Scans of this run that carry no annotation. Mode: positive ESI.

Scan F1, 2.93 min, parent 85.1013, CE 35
56.2623 <1000>

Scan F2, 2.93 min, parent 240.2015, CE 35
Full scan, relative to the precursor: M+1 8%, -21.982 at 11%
56.2969 <938> 77.6618 <988> 104.5201 <950> 120.4775 <961> 123.1831 <898>
137.5978 <897> 167.7304 <1000> 217.0571 <967>

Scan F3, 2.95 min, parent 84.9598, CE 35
50.5175 <824> 51.6851 <842> 55.3315 <771> 56.4241 <941> 58.7777 <823>
67.6370 <1000>

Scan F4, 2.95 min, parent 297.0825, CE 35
73.0472 <800> 90.0814 <106> 91.0579 <436> 182.1012 <111> 225.0437 <309>
265.0207 <221> 266.9997 <1000> 274.9151 <108> 281.0521 <630> 283.0316 <940>

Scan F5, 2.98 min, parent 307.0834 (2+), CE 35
76.0220 <91> 76.0397 <175> 84.0449 <1000> 130.0504 <694> 131.0457 <95>
177.0335 <218> 179.0492 <126> 231.0442 <311> 235.0214 <140> 355.0752 <174>

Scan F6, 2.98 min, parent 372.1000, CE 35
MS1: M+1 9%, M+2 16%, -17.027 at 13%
73.0472 <1000> 74.0464 <156> 91.0578 <950> 92.0569 <144> 268.9793 <155>
269.9793 <212> 285.0109 <438> 286.0107 <648> 355.0717 <120> 356.0721 <682>

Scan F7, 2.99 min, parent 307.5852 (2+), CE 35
76.0220 <90> 76.0398 <168> 84.0449 <1000> 130.0505 <690> 177.0336 <169>
179.0491 <94> 231.0443 <274> 235.0214 <110> 243.0443 <93> 355.0757 <147>

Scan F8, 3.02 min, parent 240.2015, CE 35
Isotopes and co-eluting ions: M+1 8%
53.9294 <725> 123.0165 <735> 144.1626 <917> 152.1177 <1000> 233.7399 <792>
238.1430 <812>

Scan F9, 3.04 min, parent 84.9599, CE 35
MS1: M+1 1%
56.9651 <891> 64.6629 <911> 72.7614 <937> 73.3475 <823> 79.3949 <854>
79.5746 <1000>

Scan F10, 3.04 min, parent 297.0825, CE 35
73.0472 <667> 91.0576 <393> 96.1101 <97> 127.1083 <83> 225.0437 <250>
265.0206 <94> 267.0002 <752> 281.0520 <709> 283.0313 <1000>

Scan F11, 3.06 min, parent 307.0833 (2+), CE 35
76.0397 <181> 84.0449 <1000> 130.0504 <732> 131.0456 <114> 177.0335 <205>
179.0492 <132> 231.0442 <310> 235.0214 <141> 243.0443 <92> 355.0753 <186>

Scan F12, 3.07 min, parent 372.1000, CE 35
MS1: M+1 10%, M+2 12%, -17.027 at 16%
73.0472 <1000> 74.0468 <166> 74.0505 <116> 91.0578 <800> 92.0571 <126>
268.9796 <167> 269.9789 <227> 285.0107 <452> 286.0108 <667> 356.0720 <663>

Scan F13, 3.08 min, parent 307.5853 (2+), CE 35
76.0397 <158> 84.0449 <1000> 130.0504 <699> 131.0457 <99> 177.0336 <188>
179.0492 <129> 231.0443 <283> 235.0215 <126> 243.0443 <93> 355.0755 <157>

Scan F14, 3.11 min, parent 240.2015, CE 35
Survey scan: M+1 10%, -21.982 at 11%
54.3416 <424> 54.8573 <435> 58.2707 <438> 63.8206 <465> 88.7968 <461>
91.0575 <453> 147.8025 <457> 164.3544 <460> 173.5474 <1000> 181.4992 <454>

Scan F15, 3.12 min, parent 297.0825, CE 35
73.0473 <702> 91.0578 <513> 115.0852 <103> 185.1727 <117> 225.0438 <384>
264.7277 <118> 265.0205 <203> 267.0002 <906> 281.0521 <906> 283.0318 <1000>

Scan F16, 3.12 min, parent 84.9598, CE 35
50.2566 <891> 60.9111 <834> 66.3141 <1000>

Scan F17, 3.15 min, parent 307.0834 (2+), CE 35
76.0397 <175> 84.0449 <1000> 130.0504 <673> 131.0457 <109> 177.0334 <215>
179.0491 <113> 231.0442 <282> 235.0214 <136> 243.0444 <97> 355.0754 <176>

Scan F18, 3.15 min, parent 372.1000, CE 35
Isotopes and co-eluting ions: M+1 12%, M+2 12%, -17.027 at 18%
73.0473 <1000> 74.0469 <161> 91.0579 <894> 92.0571 <137> 92.0608 <95>
268.9792 <168> 269.9791 <193> 285.0109 <385> 286.0108 <613> 356.0717 <590>

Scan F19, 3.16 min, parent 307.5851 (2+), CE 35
76.0397 <164> 84.0448 <1000> 130.0504 <731> 131.0457 <102> 162.0226 <89>
177.0334 <202> 179.0491 <116> 231.0442 <304> 235.0214 <118> 355.0753 <168>

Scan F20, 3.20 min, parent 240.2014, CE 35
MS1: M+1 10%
56.9405 <530> 67.6171 <535> 69.2967 <591> 77.6793 <569> 85.6172 <560>
97.8036 <586> 202.1996 <520> 240.2024 <1000>

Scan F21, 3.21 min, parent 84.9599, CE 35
55.9179 <825> 59.8995 <783> 75.0229 <1000> 80.4351 <869>

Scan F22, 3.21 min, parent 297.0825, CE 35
73.0472 <705> 91.0577 <366> 107.0858 <128> 225.0439 <254> 265.0210 <136>
267.0002 <1000> 268.3040 <109> 276.2422 <103> 281.0522 <718> 283.0317 <958>

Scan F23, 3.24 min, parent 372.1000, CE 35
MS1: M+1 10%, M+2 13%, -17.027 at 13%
73.0472 <1000> 74.0468 <132> 91.0578 <810> 92.0570 <123> 92.0608 <104>
268.9794 <161> 269.9793 <219> 285.0107 <374> 286.0107 <557> 356.0716 <563>

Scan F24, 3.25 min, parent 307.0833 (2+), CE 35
76.0396 <148> 84.0449 <1000> 130.0504 <691> 131.0454 <106> 149.0237 <96>
177.0339 <231> 179.0490 <98> 231.0442 <309> 243.0442 <115> 355.0760 <151>

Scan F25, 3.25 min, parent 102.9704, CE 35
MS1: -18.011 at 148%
50.2515 <196> 56.9651 <1000> 59.8583 <229> 61.4890 <207> 73.2990 <196>
75.5939 <191> 80.8011 <202> 84.9600 <598> 90.2120 <187> 99.6616 <193>

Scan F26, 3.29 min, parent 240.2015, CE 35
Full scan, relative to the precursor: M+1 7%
100.9397 <967> 106.5182 <902> 169.7561 <905> 189.6387 <973> 191.7772 <917>
217.3181 <981> 227.5353 <1000>

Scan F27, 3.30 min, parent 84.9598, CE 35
51.5377 <831> 68.7953 <1000> 70.0133 <929>

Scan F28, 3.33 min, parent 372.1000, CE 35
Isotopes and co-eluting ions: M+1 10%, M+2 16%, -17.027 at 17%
73.0472 <1000> 74.0468 <126> 91.0578 <907> 92.0570 <124> 268.9796 <172>
269.9791 <216> 285.0107 <438> 286.0108 <594> 355.0718 <125> 356.0718 <719>

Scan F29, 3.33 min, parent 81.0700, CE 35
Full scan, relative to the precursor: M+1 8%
79.0546 <748> 81.0703 <1000>

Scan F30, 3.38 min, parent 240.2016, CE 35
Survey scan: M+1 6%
70.1955 <448> 72.4165 <411> 80.6752 <390> 84.0377 <480> 87.2968 <382>
112.5537 <382> 173.5469 <1000> 221.1071 <391> 240.2033 <465>

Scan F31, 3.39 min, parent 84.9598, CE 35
54.6803 <844> 59.1400 <857> 69.9262 <1000> 78.1920 <939> 80.5452 <936>

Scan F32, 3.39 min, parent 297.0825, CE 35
57.0701 <104> 73.0472 <462> 91.0577 <417> 128.0944 <105> 225.0440 <286>
247.8961 <106> 265.0208 <136> 267.0004 <1000> 281.0518 <632> 283.0320 <803>

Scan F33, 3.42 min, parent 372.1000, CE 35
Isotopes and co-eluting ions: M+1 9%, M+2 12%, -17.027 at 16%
73.0472 <1000> 74.0468 <114> 74.0505 <99> 91.0578 <966> 92.0573 <137>
268.9791 <134> 269.9791 <220> 285.0107 <404> 286.0110 <638> 356.0716 <672>

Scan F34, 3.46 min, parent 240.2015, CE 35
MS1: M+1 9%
58.9057 <709> 58.9685 <765> 88.9668 <820> 158.7990 <787> 160.9700 <747>
203.0264 <814> 240.2012 <1000>

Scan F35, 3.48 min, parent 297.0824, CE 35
52.0550 <120> 73.0472 <643> 81.0703 <121> 91.0577 <361> 112.0519 <110>
225.0436 <263> 265.0215 <176> 267.0000 <942> 281.0520 <911> 283.0318 <1000>

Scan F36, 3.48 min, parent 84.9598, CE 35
62.7524 <924> 70.0972 <1000> 78.6058 <886>

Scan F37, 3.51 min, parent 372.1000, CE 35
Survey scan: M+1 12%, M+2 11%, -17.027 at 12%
73.0472 <1000> 74.0468 <181> 91.0579 <960> 92.0572 <138> 268.9793 <154>
269.9796 <202> 285.0108 <445> 286.0109 <639> 355.0712 <119> 356.0718 <701>

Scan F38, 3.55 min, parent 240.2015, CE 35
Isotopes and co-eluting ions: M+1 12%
58.0736 <546> 61.9997 <571> 114.9750 <637> 136.9106 <560> 158.8739 <650>
240.2021 <1000>

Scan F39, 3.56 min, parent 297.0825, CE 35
73.0472 <905> 91.0577 <401> 100.0529 <111> 127.0466 <117> 218.9958 <122>
225.0439 <256> 229.0023 <113> 267.0000 <815> 281.0521 <858> 283.0314 <1000>

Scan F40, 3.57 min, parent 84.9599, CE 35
53.8734 <900> 58.7765 <818> 58.9909 <884> 60.4408 <949> 65.7373 <851>
72.0267 <999> 80.5482 <1000>

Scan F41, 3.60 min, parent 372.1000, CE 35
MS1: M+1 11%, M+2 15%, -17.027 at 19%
73.0472 <1000> 74.0468 <140> 91.0579 <886> 92.0572 <138> 268.9791 <181>
269.9792 <173> 285.0108 <424> 286.0109 <576> 355.0711 <115> 356.0717 <699>

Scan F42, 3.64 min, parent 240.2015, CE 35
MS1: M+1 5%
53.0674 <750> 164.9980 <854> 188.0591 <824> 240.2018 <1000>

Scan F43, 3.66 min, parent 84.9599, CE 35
50.1242 <861> 62.7759 <938> 66.6315 <1000> 73.2129 <868> 76.7817 <828>
80.1146 <803>

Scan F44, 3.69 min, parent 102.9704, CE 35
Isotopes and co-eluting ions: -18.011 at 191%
54.7781 <439> 56.9651 <1000> 66.7582 <435> 77.0018 <423> 77.5629 <409>
79.2619 <474> 84.9600 <925>

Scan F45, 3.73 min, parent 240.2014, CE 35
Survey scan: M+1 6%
56.7325 <894> 61.7875 <994> 72.5621 <1000> 73.5360 <849> 74.8509 <979>
80.7853 <893> 91.3382 <902> 98.1015 <983> 101.1087 <912> 118.6531 <855>

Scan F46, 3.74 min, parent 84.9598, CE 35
50.0133 <850> 52.1916 <776> 56.3155 <833> 66.1931 <766> 74.0203 <849>
79.4664 <1000>

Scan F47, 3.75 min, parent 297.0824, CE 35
73.0474 <615> 91.0577 <486> 183.9762 <165> 187.1830 <145> 225.0432 <223>
228.0368 <136> 267.0004 <924> 278.8778 <143> 281.0520 <578> 283.0312 <1000>

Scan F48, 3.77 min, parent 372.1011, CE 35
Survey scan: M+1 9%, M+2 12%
73.0472 <1000> 74.0468 <190> 91.0579 <947> 92.0573 <138> 268.9792 <160>
269.9793 <213> 285.0107 <414> 286.0107 <666> 355.0707 <151> 356.0715 <673>

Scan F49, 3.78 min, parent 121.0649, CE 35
55.8964 <77> 56.9651 <440> 84.9601 <1000> 91.0544 <68> 102.9706 <83>
110.9323 <70> 121.0652 <119>

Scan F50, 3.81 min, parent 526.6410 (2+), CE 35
97.0289 <1000> 128.0712 <182> 138.0556 <130> 173.0928 <98> 176.9953 <48>
191.1034 <238> 320.1465 <163> 405.0121 <134> 463.2055 <367> 648.2759 <151>

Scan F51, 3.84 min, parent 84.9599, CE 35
51.8120 <1000>

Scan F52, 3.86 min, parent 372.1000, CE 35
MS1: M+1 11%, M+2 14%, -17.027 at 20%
73.0472 <984> 74.0468 <150> 91.0578 <1000> 92.0572 <130> 268.9791 <147>
269.9796 <202> 285.0106 <448> 286.0109 <731> 355.0713 <118> 356.0718 <774>

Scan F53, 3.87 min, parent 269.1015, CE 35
136.0624 <160> 137.0465 <1000>

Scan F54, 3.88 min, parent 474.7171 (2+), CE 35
72.0812 <350> 84.0447 <544> 84.0812 <331> 102.0556 <322> 106.0501 <1000>
129.1026 <420> 173.5459 <562> 217.0825 <319> 474.7206 <382> 563.7962 <288>

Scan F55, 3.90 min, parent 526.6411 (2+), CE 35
97.0289 <1000> 128.0710 <235> 138.0550 <132> 173.0921 <99> 191.1031 <279>
257.1137 <67> 320.1464 <174> 405.0116 <158> 463.2063 <393> 648.2749 <146>

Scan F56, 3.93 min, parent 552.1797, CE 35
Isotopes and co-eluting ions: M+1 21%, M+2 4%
137.0464 <22> 152.0573 <1000> 284.1001 <107>

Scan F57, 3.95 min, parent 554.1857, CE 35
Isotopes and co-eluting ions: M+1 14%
137.0462 <22> 152.0573 <1000> 153.0542 <85> 153.0607 <278> 154.0628 <38>
284.1000 <59> 285.1035 <43> 286.1050 <36>

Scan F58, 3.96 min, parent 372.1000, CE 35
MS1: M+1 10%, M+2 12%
73.0472 <1000> 74.0468 <154> 74.0504 <111> 91.0578 <927> 92.0572 <145>
268.9793 <157> 269.9790 <195> 285.0106 <444> 286.0108 <621> 356.0718 <708>

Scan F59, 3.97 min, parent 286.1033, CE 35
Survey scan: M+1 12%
110.0354 <26> 135.0307 <69> 136.0341 <21> 152.0573 <1000> 153.0417 <57>
153.0543 <111> 153.0607 <381> 154.0448 <21> 154.0628 <155>

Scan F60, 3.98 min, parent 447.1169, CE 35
73.0472 <1000> 75.0438 <128> 91.0578 <715> 149.0455 <270> 167.0561 <272>
225.0437 <144> 359.0299 <253> 360.0305 <320> 361.0274 <1000> 431.0887 <194>

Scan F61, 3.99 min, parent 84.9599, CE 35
54.7296 <746> 56.9650 <852> 63.5093 <741> 67.0543 <1000> 67.3062 <761>
67.3081 <834> 73.5392 <741>

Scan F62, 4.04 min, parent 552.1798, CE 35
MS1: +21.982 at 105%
71.0551 <760> 206.9801 <824> 211.9543 <855> 358.7012 <1000> 370.8917 <824>
501.3627 <981>

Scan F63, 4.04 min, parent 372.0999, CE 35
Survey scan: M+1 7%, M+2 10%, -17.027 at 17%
73.0472 <1000> 74.0468 <117> 91.0579 <776> 92.0572 <97> 268.9799 <150>
269.9794 <191> 285.0111 <385> 286.0108 <596> 355.0717 <90> 356.0717 <686>

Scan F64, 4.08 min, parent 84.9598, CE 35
51.0868 <1000> 59.3221 <943> 61.1557 <860> 65.2841 <972> 77.6781 <902>

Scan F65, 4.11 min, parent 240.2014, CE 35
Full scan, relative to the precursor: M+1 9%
52.5300 <577> 73.5867 <593> 81.3160 <549> 91.8722 <582> 102.1469 <533>
102.6455 <529> 113.4064 <536> 117.2218 <583> 162.6781 <629> 240.2029 <1000>

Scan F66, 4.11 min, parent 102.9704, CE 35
51.4312 <888> 75.5700 <1000> 84.9600 <909> 94.2262 <964>

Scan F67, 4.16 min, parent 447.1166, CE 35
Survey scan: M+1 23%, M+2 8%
73.0472 <983> 91.0578 <817> 149.0453 <379> 167.0562 <293> 225.0434 <155>
343.0175 <192> 359.0294 <281> 360.0306 <331> 361.0272 <1000> 431.0881 <228>

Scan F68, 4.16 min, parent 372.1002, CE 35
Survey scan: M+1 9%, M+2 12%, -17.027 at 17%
73.0472 <1000> 74.0468 <151> 74.0504 <114> 91.0578 <888> 92.0572 <119>
268.9797 <113> 269.9791 <262> 285.0108 <422> 286.0107 <675> 356.0717 <608>

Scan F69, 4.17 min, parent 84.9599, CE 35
51.3986 <956> 70.7104 <1000>

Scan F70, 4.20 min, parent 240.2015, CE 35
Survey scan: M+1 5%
51.5452 <926> 67.7360 <892> 83.2378 <845> 86.7454 <771> 112.2862 <752>
138.2603 <905> 162.6434 <804> 167.2378 <1000> 234.1021 <784> 240.2010 <833>

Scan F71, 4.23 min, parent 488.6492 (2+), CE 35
71.2336 <116> 136.0623 <1000> 172.0907 <251> 173.5363 <232> 321.4425 <113>
428.0385 <334> 469.2971 <363> 488.6511 <292> 508.0051 <208> 549.2639 <226>

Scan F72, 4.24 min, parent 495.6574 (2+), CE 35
72.0812 <207> 136.0623 <1000> 257.1804 <91> 410.0282 <87> 412.2394 <130>
428.0387 <394> 483.3131 <262> 495.6596 <198> 508.0049 <230> 563.2796 <216>

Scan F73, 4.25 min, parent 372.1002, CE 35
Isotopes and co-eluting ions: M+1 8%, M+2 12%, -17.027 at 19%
73.0472 <958> 74.0466 <116> 74.0505 <135> 91.0578 <1000> 92.0572 <164>
268.9795 <130> 269.9793 <210> 285.0109 <456> 286.0107 <725> 356.0716 <753>

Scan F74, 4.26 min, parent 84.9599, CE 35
50.6747 <810> 56.9651 <1000> 62.0448 <683> 65.0504 <743> 66.6863 <828>
71.1758 <802> 71.6324 <747>

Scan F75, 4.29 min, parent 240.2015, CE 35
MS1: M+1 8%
50.7170 <758> 65.4672 <731> 67.7187 <705> 82.8454 <582> 106.5058 <773>
113.8928 <611> 119.3678 <681> 129.4980 <739> 179.4030 <854> 218.6517 <1000>

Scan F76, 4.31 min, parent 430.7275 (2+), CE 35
50.1513 <160> 64.1925 <172> 73.0470 <217> 77.6501 <163> 86.0969 <1000>
201.1239 <226> 360.0289 <191> 445.8928 <163> 617.2031 <178> 813.0555 <162>

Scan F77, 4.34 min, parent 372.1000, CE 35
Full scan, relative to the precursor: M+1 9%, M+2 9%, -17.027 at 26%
73.0472 <974> 74.0466 <113> 91.0578 <1000> 92.0572 <126> 268.9798 <169>
269.9793 <254> 285.0105 <391> 286.0108 <633> 355.0706 <141> 356.0717 <643>

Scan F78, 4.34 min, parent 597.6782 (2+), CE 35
97.0289 <514> 138.0556 <1000> 144.0661 <203> 168.0662 <215> 173.0927 <564>
186.0768 <206> 302.1356 <264> 395.6785 <569> 516.2320 <271> 605.2805 <397>

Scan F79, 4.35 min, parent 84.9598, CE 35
51.4189 <979> 54.2652 <816> 56.9651 <1000> 66.5349 <948> 72.7054 <829>

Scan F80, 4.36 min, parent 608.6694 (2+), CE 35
128.0711 <106> 173.0928 <341> 200.9332 <289> 249.0494 <105> 296.9554 <94>
302.1360 <170> 329.0159 <124> 347.0265 <151> 426.9933 <1000> 605.2793 <122>

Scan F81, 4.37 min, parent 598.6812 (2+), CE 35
97.0289 <499> 138.0556 <1000> 144.0662 <201> 168.0661 <208> 173.0927 <514>
302.1354 <246> 395.6790 <210> 396.1805 <299> 605.2806 <246> 606.2842 <211>

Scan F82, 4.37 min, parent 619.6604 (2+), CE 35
97.0287 <90> 173.5359 <145> 200.9335 <231> 249.0496 <105> 296.9537 <87>
329.0161 <127> 347.0266 <105> 426.9932 <1000> 448.9751 <250> 812.3313 <224>

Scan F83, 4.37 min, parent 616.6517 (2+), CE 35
138.0555 <515> 144.0658 <97> 168.0658 <98> 173.5360 <214> 320.0732 <216>
379.1332 <164> 414.6523 <1000> 415.1536 <159> 442.9681 <112> 616.6542 <140>

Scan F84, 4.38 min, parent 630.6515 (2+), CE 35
114.7427 <128> 120.6971 <117> 222.9154 <225> 238.4077 <116> 295.2081 <116>
350.8670 <112> 350.9983 <199> 379.9983 <112> 448.9752 <1000> 812.3301 <250>

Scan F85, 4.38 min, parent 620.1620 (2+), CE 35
97.0287 <100> 138.0556 <112> 149.9830 <104> 200.9330 <234> 249.0486 <114>
347.0262 <224> 426.9929 <1000> 427.9954 <168> 448.9762 <213> 812.3314 <122>

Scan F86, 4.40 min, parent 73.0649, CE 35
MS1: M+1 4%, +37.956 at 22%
55.0544 <1000> 73.0650 <467>

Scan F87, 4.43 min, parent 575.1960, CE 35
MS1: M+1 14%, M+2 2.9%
61.0086 <46> 91.0381 <40> 208.0587 <59> 226.0695 <148> 227.0729 <60>
298.0907 <1000> 299.0944 <803> 300.0659 <51> 300.0959 <736> 475.1091 <40>

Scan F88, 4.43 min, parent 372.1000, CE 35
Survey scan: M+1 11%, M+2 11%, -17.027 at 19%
73.0472 <1000> 74.0468 <161> 74.0505 <109> 91.0578 <828> 92.0572 <156>
268.9796 <149> 269.9796 <206> 285.0107 <379> 286.0108 <592> 356.0717 <673>

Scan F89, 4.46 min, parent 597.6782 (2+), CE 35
97.0289 <492> 138.0555 <1000> 144.0660 <181> 168.0661 <234> 173.0926 <506>
186.0768 <175> 302.1355 <257> 395.6781 <529> 516.2319 <242> 605.2795 <278>

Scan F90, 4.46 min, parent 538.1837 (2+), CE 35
136.0623 <1000> 157.1340 <190> 271.1605 <99> 330.0619 <91> 368.2119 <86>
428.0386 <407> 508.0056 <247> 538.1868 <300> 568.3664 <227> 648.3337 <250>

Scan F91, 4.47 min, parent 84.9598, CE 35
56.9651 <1000> 62.5936 <791> 73.2716 <660> 77.0482 <630>

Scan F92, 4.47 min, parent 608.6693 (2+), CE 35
128.0710 <117> 173.0925 <335> 200.9332 <314> 302.1359 <149> 329.0161 <114>
347.0256 <157> 426.9930 <1000> 427.9955 <101> 605.2813 <111> 790.3478 <93>

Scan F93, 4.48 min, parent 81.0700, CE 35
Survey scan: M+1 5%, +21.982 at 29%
79.0544 <650> 81.0703 <1000>

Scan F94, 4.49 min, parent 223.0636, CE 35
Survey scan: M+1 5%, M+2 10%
66.9149 <137> 91.0577 <191> 109.1015 <133> 149.0235 <255> 209.0124 <1000>
223.0645 <312>

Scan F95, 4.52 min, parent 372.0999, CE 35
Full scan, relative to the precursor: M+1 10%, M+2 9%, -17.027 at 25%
73.0472 <1000> 74.0468 <163> 91.0578 <834> 92.0572 <157> 92.0610 <123>
268.9790 <137> 269.9789 <243> 285.0109 <408> 286.0107 <632> 356.0719 <585>

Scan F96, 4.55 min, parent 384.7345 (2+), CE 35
70.0655 <749> 84.0812 <418> 86.0969 <618> 116.0711 <729> 129.1027 <281>
136.0623 <158> 328.1937 <357> 328.6959 <133> 384.7359 <1000> 653.4005 <145>

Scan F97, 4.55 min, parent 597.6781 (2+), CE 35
97.0288 <443> 138.0555 <1000> 144.0660 <231> 168.0661 <237> 173.0927 <526>
186.0767 <200> 302.1357 <228> 395.6784 <446> 516.2310 <208> 605.2803 <398>

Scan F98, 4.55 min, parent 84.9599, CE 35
57.6053 <878> 62.3045 <1000> 76.3836 <943> 76.9644 <959>

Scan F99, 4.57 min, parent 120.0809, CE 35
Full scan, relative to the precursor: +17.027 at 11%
50.4490 <696> 51.2466 <570> 56.3434 <547> 59.1065 <651> 94.6172 <544>
103.0548 <796> 120.0811 <1000>

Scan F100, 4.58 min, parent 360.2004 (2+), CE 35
60.0446 <74> 72.0811 <110> 84.0810 <130> 86.0969 <1000> 87.1003 <87>
106.0501 <112> 129.1026 <149> 185.1655 <117> 186.1691 <75> 606.3119 <135>

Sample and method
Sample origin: Vibrio cholerae
Instrument: Thermo Fusion Orbitrap
Study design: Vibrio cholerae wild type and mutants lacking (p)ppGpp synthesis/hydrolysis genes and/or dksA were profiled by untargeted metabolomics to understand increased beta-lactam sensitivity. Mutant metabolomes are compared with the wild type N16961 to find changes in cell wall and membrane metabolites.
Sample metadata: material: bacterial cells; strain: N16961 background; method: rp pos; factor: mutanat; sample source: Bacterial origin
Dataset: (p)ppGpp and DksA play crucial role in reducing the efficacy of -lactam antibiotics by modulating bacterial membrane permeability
